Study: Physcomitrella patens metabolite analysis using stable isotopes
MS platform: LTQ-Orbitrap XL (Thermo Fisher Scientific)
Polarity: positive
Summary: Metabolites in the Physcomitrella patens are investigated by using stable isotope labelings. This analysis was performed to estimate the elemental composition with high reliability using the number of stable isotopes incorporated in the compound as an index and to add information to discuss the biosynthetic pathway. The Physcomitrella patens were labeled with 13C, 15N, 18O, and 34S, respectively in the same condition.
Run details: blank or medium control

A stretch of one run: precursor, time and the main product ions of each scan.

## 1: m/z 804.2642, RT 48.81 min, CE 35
strong (>30%): 281.0392 502.8491 429.1361 740.5550 355.0896 371.1200
medium (5-30%): 445.0341 341.1195 518.9579 267.0801 370.4068 296.9550 325.3142 249.2094 414.9657 724.5753 786.7338 785.5865 265.2704 358.9363
weak (<5%): 313.1503 739.4091 573.7038 766.5519 569.6613 551.6493 723.1481 767.7589 298.9119 591.0778 269.0829 737.9345 659.1442 307.7383 591.7274 469.3118

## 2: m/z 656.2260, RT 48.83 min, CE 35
strong (>30%): 370.9507 355.0825 444.8774
medium (5-30%): 223.0375 592.7664 371.9996 207.0492 267.0931 356.0530 428.9594 296.9171
weak (<5%): 281.1132 445.9041 592.1384 591.3541 611.4081 593.6353 429.9301 609.0968 191.0424 610.0102 268.1654 225.0942 224.1367 637.6058 341.1542 575.4531 610.7245 636.4027 282.1172 573.6225 612.6409

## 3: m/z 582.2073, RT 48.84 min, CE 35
strong (>30%): 370.9830
medium (5-30%): 355.1209 518.7963
weak (<5%): 223.0633 281.1841 207.0502 444.9674 297.0294 536.4948 267.1152

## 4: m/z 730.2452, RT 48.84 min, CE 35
strong (>30%): 429.0899 444.8893 371.0045
medium (5-30%): 355.1004 341.0562 666.5639 281.1461 267.1971 296.9911 223.1148 665.7073
weak (<5%): 265.1967 251.1601 503.0793 684.4905 207.1168 518.6517 683.3940 313.8314 462.8940 682.4462 685.2711 248.9261 314.6749 711.5963 284.9692 325.1842 650.0224 519.4010 268.7410 667.2801 527.5004 298.2878 410.4011

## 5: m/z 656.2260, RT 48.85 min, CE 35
strong (>30%): 371.9998 370.9008 356.1418 445.9883 355.0604 223.0916 444.8840
medium (5-30%): 593.6522 207.1442 267.1049 349.3556 592.9160 224.2227 281.0728 430.0109 335.3574 296.9683 611.2411 208.0759 429.0156 282.0632 616.0649 191.0272 268.1062
weak (<5%): 388.8982 638.5044 575.3051 350.4001 298.0329 336.6645 610.6204 340.9128 576.7715 342.1843 269.2201 210.1813

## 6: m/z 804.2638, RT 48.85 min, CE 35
strong (>30%): 502.8652 281.1096 370.9649 740.4975 428.9850 445.0885 341.0646
medium (5-30%): 355.0685 297.0052 518.7000 414.9048 250.9167 267.0958 298.6894 249.1257 785.2431 265.0780 591.1433 325.2183 358.9362 721.6063 785.8856
weak (<5%): 786.5952 368.2037 744.7914 573.0223 326.9903 548.7230 444.3615 395.4283 656.6024 660.2022 644.4747 609.4816 585.4521 242.7874

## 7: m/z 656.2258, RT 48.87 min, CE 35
strong (>30%): 371.0004 355.0489 444.9554
medium (5-30%): 223.1146 592.6966 207.0722 267.1002 371.9860 429.0140 297.0272 281.1345
weak (<5%): 356.1855 445.9923 611.2597 609.2737 191.1048 591.3800 610.2440 388.8400 593.6783 573.2449 430.0276 575.2471 341.2327 638.2274 225.1107 224.1024 349.4130 268.0999 347.4031

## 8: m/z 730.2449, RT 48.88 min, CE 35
strong (>30%): 428.9996 444.8716 371.0679
medium (5-30%): 355.1625 341.1435 267.1474 666.7304 281.1752 297.0107 518.8439 223.0491 207.0757 665.9764
weak (<5%): 684.3433 649.5409 685.1035 503.0508 648.3959 711.3965 358.8881 298.9418 249.0869 712.1739 683.4927 250.9050 224.9708 713.0732 325.0057 565.4218 265.0719 612.4571 462.2410

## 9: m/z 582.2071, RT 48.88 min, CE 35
strong (>30%): 370.9695
medium (5-30%): 355.0225 518.7967
weak (<5%): 223.0424 207.0980 281.1086 536.1719 297.0962 537.1672 445.1553

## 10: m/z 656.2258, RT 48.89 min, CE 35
strong (>30%): 372.0799 370.9470 356.1292 446.0594 355.0575
medium (5-30%): 593.5973 444.9941 223.0388 207.1063 224.1541 267.0318 335.3658 268.0745 430.2361 429.3154 611.1924 592.7210
weak (<5%): 296.9608 577.4925 575.3726 282.1714 208.0793 191.1429 284.9316 638.5068 281.1445 388.4034 297.8408 428.4778 240.1332 615.9549 389.7108 299.6954 242.2364 621.4916 322.8528

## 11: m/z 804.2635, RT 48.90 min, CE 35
strong (>30%): 281.2045 502.8841 429.0880 740.2162 355.0971 371.0101 444.9875
medium (5-30%): 341.0779 267.0997 265.0718 740.9269 297.1028 518.6906 298.7457 324.9997 591.2712 415.1711 248.9792 786.0964 251.0493
weak (<5%): 724.0580 701.1533 535.5145 379.3386 568.3120 606.9999 722.5234 269.1363 668.5005 768.1214 503.5235 645.4102 398.3958 402.4124 627.5680 771.5305

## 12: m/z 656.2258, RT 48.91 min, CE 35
strong (>30%): 370.9662 355.0499 444.9762
medium (5-30%): 223.0628 592.7985 207.0709 372.0198 267.0125 356.0765 429.0125 297.0795
weak (<5%): 610.4514 281.0988 591.5534 611.3847 191.1607 609.3225 446.1087 335.3963 637.1812 388.8591 430.0626 575.3829 224.2058 590.7966 225.1576 638.1570 268.0426 387.9389 576.5300 636.1846 209.1395 341.1651 298.0841

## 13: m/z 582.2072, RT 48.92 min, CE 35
strong (>30%): 370.8975
medium (5-30%): 355.0664 518.8709
weak (<5%): 223.1564 536.2070 207.0568 444.8739 281.1912 518.2159 297.1443 502.9142 537.2720 266.9871

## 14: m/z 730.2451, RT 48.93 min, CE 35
strong (>30%): 429.0443 444.9388 370.9996
medium (5-30%): 355.1477 281.1815 341.0606 666.1639 267.0387 223.0384 296.8358 684.3318 666.8323 519.0367 207.1659
weak (<5%): 650.3736 249.1314 711.4136 358.6755 250.9950 503.0119 265.1598 462.8665 649.0394 648.1739 685.1457 588.3532 683.5447 325.2520 486.5423 415.3090 539.2531 314.9594 630.1241 498.1970

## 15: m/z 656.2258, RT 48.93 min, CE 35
strong (>30%): 371.9711 370.9937 356.0578 355.0681 446.0483 445.0618 223.0575
medium (5-30%): 593.6357 224.0790 207.1197 592.7070 267.1427 281.1273 208.1590 430.0475 268.0269 611.3777 429.0625 296.9931 575.5480 298.1819 341.1160
weak (<5%): 610.6945 191.0869 565.1612 616.0711 342.1348 240.7661 577.5284 547.2365 639.4330 282.1075 638.5289 557.3627 388.7776 594.7034

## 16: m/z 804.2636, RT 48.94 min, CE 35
strong (>30%): 281.1512 502.9695 429.0446 371.0183 444.9750 354.9930 341.0601
medium (5-30%): 740.4670 266.9707 296.9647 325.1400 249.0980 676.0900 785.4355 265.1826 518.9368 741.3751
weak (<5%): 601.6904 554.0204 758.2017 471.0761 747.7365 351.1182 502.2433 722.2501 375.1326 387.1654 251.1488 739.2603 396.7098 358.3276 577.0516 447.3879 313.2596 547.4965 723.3375

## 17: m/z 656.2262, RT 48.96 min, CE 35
strong (>30%): 370.9971 355.0827 444.9835
medium (5-30%): 592.8053 223.0385 207.0317 372.0445 267.1171 356.0853 296.9493 446.0325 428.9847 281.1525
weak (<5%): 191.0610 609.6402 591.2409 610.5927 573.4531 608.8112 430.1304 575.3239 224.1285 611.4143 225.0127 284.7030 637.9207 268.1853 638.9139 637.0158 347.3199 209.1711

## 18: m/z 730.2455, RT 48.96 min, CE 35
strong (>30%): 429.0068 445.0671 370.9429 355.1736
medium (5-30%): 341.1198 281.0870 666.6479 267.1397 296.9172 444.4649 223.1969 665.9431 518.9837 683.8323
weak (<5%): 711.3267 207.1619 250.8868 265.0284 650.6954 685.4341 649.4647 667.4976 684.5129 648.2307 325.1392 338.9727 298.7482 502.7678 462.5676 503.3894 249.2599 571.3819 660.3249 457.3680 397.4479 358.3979

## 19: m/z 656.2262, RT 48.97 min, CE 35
strong (>30%): 371.0270 371.9865 356.1092 355.0582 445.9977 445.0135 223.1033 593.5478
medium (5-30%): 224.1493 611.2160 207.1038 267.0943 297.0747 208.1260 429.0870 430.0428 592.6738 281.1998 268.1482
weak (<5%): 638.8087 191.0510 240.9692 298.0999 388.4703 282.2465 192.0188 575.6287 616.0352 342.1716 208.9492 557.5452 575.0007 520.1116 225.9340 569.4236 286.1108

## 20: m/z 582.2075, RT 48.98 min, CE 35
strong (>30%): 370.9286
medium (5-30%): 355.1605 519.0652
weak (<5%): 223.1779 536.2877 518.4301 281.0825 207.0793 444.9902 296.9490 502.8657

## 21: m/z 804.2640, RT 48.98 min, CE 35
strong (>30%): 502.7175 281.1459 428.9882 444.8810 740.4077 371.0952
medium (5-30%): 355.1459 518.9396 341.0662 267.2034 296.9034 249.0811 265.0758 715.0602 741.2219 388.6671
weak (<5%): 325.0526 251.0613 489.4735 758.3347 739.4085 700.3287 427.3026 730.8445 327.0250 776.1140 591.2150 345.9978 322.8837 383.8010 520.9085 292.1648 412.3493 706.9579 549.4183 548.5499

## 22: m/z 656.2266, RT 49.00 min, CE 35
strong (>30%): 370.9632 355.0628 444.9436
medium (5-30%): 223.1109 592.8835 207.0829 371.9620 267.0565 429.0042 296.9667 356.1833 281.1166 445.9889
weak (<5%): 592.2252 591.4688 191.0463 608.8973 611.2057 609.6741 637.2639 575.2872 610.3707 225.0602 573.2069 224.1995 430.0029 590.5279 574.4286 240.7869 208.1384

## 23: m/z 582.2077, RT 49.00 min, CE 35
strong (>30%): 370.9373
medium (5-30%): 355.1677 518.8630
weak (<5%): 223.1670 207.0711 444.9709 281.0789 536.0790 502.9922 536.7972

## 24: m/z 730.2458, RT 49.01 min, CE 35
strong (>30%): 429.0557 445.0059 370.9177 355.0755
medium (5-30%): 666.5458 281.0646 341.1163 297.0044 267.0165 684.0392 223.0890 518.9077 665.6519 648.1838 207.1353
weak (<5%): 325.0202 502.3726 250.9712 462.3508 314.1541 265.0984 711.4561 667.4310 249.1639 685.2017 712.4150 358.8730 630.1405 523.3419 518.2031 367.0043 649.3008 470.5267 609.4401 540.3357 453.2394

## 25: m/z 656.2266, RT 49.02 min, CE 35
strong (>30%): 371.9762 370.9194 356.0557 355.0825 445.9756 444.9814
medium (5-30%): 223.0776 593.7183 207.0817 592.6756 224.0844 429.0145 267.0472 611.3576 430.0067 268.2055 281.0968 616.0446 297.0649 208.0955
weak (<5%): 282.0650 298.1844 577.4976 610.6634 240.7880 574.5993 191.0134 388.3770 342.1433 387.4465 594.4819 348.4017 285.0406 298.9152 341.1177 609.7852

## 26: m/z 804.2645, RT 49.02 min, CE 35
strong (>30%): 502.8708 281.0510 429.0939 740.4576 444.9156 355.2041 370.8702
medium (5-30%): 341.0290 267.0794 415.0736 388.4214 296.9636 518.9224 251.0594 249.0825 269.2303
weak (<5%): 325.2226 299.1198 724.4890 264.9397 772.4286 436.3901 327.0829 460.9663 759.4773 739.5334 657.6960 285.2867 591.1245 598.9528 785.7926 579.1219 771.5832 459.4836 451.4795 702.3170

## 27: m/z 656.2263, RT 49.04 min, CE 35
strong (>30%): 370.9803 355.1158 444.9658
medium (5-30%): 223.0403 592.6539 207.0505 371.9180 267.0785 356.1401 428.9708 296.9164 281.1248
weak (<5%): 446.0204 591.4609 593.6564 611.2772 191.1344 610.3200 224.1276 609.3166 388.7959 430.1279 340.9526 225.0761 268.1831 638.1683 250.9721 608.6348 208.0561 575.3162 388.1371 574.4183 576.3985 637.1640

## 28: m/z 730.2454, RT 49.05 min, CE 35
strong (>30%): 429.0268 444.9990 354.9846 370.9657
medium (5-30%): 666.6094 341.0983 281.1237 267.0799 223.0993 518.7806 297.1874
weak (<5%): 665.5767 358.7670 712.3190 502.5273 207.0675 325.1690 684.1827 648.3747 284.9795 685.0671 249.0725 265.0915 650.9484 711.5330 462.4764 503.2420 589.2984 630.0391 298.7665 650.2928 327.7833 621.7701

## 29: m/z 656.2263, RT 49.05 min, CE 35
strong (>30%): 371.9973 371.0030 446.0086 356.0822 355.0891 223.1203
medium (5-30%): 445.0224 224.1578 593.7306 207.1217 267.0633 349.3845 593.0679 268.0825 430.1099 297.0420 611.3088 281.1812 428.9341 208.1444 282.1456 342.2332
weak (<5%): 612.3310 615.8167 575.1669 190.9509 640.2884 594.3604 341.2614 298.0607 610.5646 439.3161 638.4755 225.1794 192.1928 388.3655

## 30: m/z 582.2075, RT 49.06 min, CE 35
strong (>30%): 371.0401
medium (5-30%): 355.1722 518.8704
weak (<5%): 223.1252 281.1546 206.9950 445.1051 536.3773 297.2520 563.3725 537.2963 502.9585

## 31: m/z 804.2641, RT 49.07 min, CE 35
strong (>30%): 281.1966 502.8835 371.0362 429.0436 740.3638 444.8893
medium (5-30%): 341.0914 355.1081 518.7826 267.0849 739.6511 325.1319 249.1487 757.8610 388.6979 297.0933 785.3221 658.1487 265.0877 283.0143
weak (<5%): 415.2326 269.1016 327.1928 250.8494 703.3857 770.8510 454.5350 662.9352 741.2442 622.2659 742.6185 688.3007 437.8516 716.4520 358.7637 788.6458

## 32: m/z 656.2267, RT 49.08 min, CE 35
strong (>30%): 370.9294 355.0776 444.8878
medium (5-30%): 223.0951 592.7438 207.0956 371.9271 267.0857 356.1263 296.9586 445.9434 591.5953
weak (<5%): 428.9626 281.1193 191.0483 611.2828 610.2621 608.6581 609.3810 268.0889 575.2949 285.1157 341.0748 224.1218 638.5298 573.2716 225.0862 637.4301 590.8487 429.9589

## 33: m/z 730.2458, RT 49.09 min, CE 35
strong (>30%): 429.0701 444.9107 370.9160 355.1633
medium (5-30%): 666.5439 341.1057 281.2088 267.1343 518.9532 223.0580 296.8497
weak (<5%): 325.2910 358.4086 684.2966 648.3966 249.1136 665.5239 250.9347 265.1530 711.4923 649.6612 207.0897 285.0116 650.4767 321.8090 682.8645 685.3923 502.9769 538.3857 571.3558 268.9048 485.2594 314.7253 657.3634 411.2186

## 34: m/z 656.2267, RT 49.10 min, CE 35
strong (>30%): 371.9993 370.9349 446.0463 356.1813 355.0677 223.1015
medium (5-30%): 444.9095 593.6523 207.1166 224.1950 267.0085 592.8050 611.3461 430.1152 349.3360 429.1378 281.0869 296.9508 208.2077 268.0716 616.1526
weak (<5%): 297.9651 191.1127 575.2874 639.4818 282.2236 610.5638 612.3550 225.0171 285.0185 208.9991 342.1625 286.0095 239.2982 541.5388 261.2359

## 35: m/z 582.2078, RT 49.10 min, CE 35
strong (>30%): 370.9335
medium (5-30%): 355.0977 518.7777
weak (<5%): 223.1182 207.0597 281.2359 297.0595 536.0250 444.8713 267.0977

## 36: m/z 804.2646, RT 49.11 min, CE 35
strong (>30%): 281.1588 502.8402 371.1069 444.8824 429.1176 355.0932 740.1861
medium (5-30%): 341.1713 518.9232 415.0294 297.1677 266.9376 667.1691 298.8016 741.0641 251.0209 265.1593 327.1005 670.3071 324.9745
weak (<5%): 249.1661 358.7678 593.9345 397.3857 758.6472 592.9769 693.2692 785.4188 727.4319 298.1356 673.5864 744.8774 563.6932 661.9124 285.0874 726.2651

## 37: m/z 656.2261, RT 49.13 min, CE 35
strong (>30%): 370.9937 355.0770 444.9109
medium (5-30%): 223.1053 592.9409 207.0879 371.9872 267.1439 356.1587 428.9988 297.0375 445.9880
weak (<5%): 611.1219 281.0795 591.0856 591.9760 191.0061 609.4328 430.1219 608.6996 575.3707 637.3867 341.1432 268.1394 388.1868 610.1216 573.1626 638.3956 224.1758 636.3994 574.2219 388.8705

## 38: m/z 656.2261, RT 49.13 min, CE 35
strong (>30%): 372.0600 371.0060 356.1236 355.0724 446.0050 223.0963
medium (5-30%): 445.3191 593.8304 267.1061 207.0845 349.4060 224.0639 430.0815 593.1791 297.0087 268.1661 444.5192 208.2369 191.1238 429.1102
weak (<5%): 281.1608 610.9866 575.0627 192.0605 282.2271 241.1349 389.3375 298.1142 519.9281 592.3710 209.0911 390.0096 285.0406 638.5342 342.2562 225.2368

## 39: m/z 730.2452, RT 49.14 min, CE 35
strong (>30%): 429.0475 445.0779 371.0531 355.1107
medium (5-30%): 281.1133 666.4774 341.0898 223.1426 267.0892 297.0298 518.8480 250.9836 665.7394
weak (<5%): 444.4542 684.0885 207.0981 650.5577 711.4949 649.3776 503.1095 265.1423 358.7862 683.2510 462.4607 414.7184 712.5306 710.7937 249.1826 339.1141 284.8698 647.6911 713.3674 651.3716 539.6048 227.0318

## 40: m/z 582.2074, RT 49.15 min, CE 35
strong (>30%): 370.9512
medium (5-30%): 355.1053 518.9780
weak (<5%): 223.1500 536.3007 207.1752 281.0691 297.0147 518.3517 445.1974
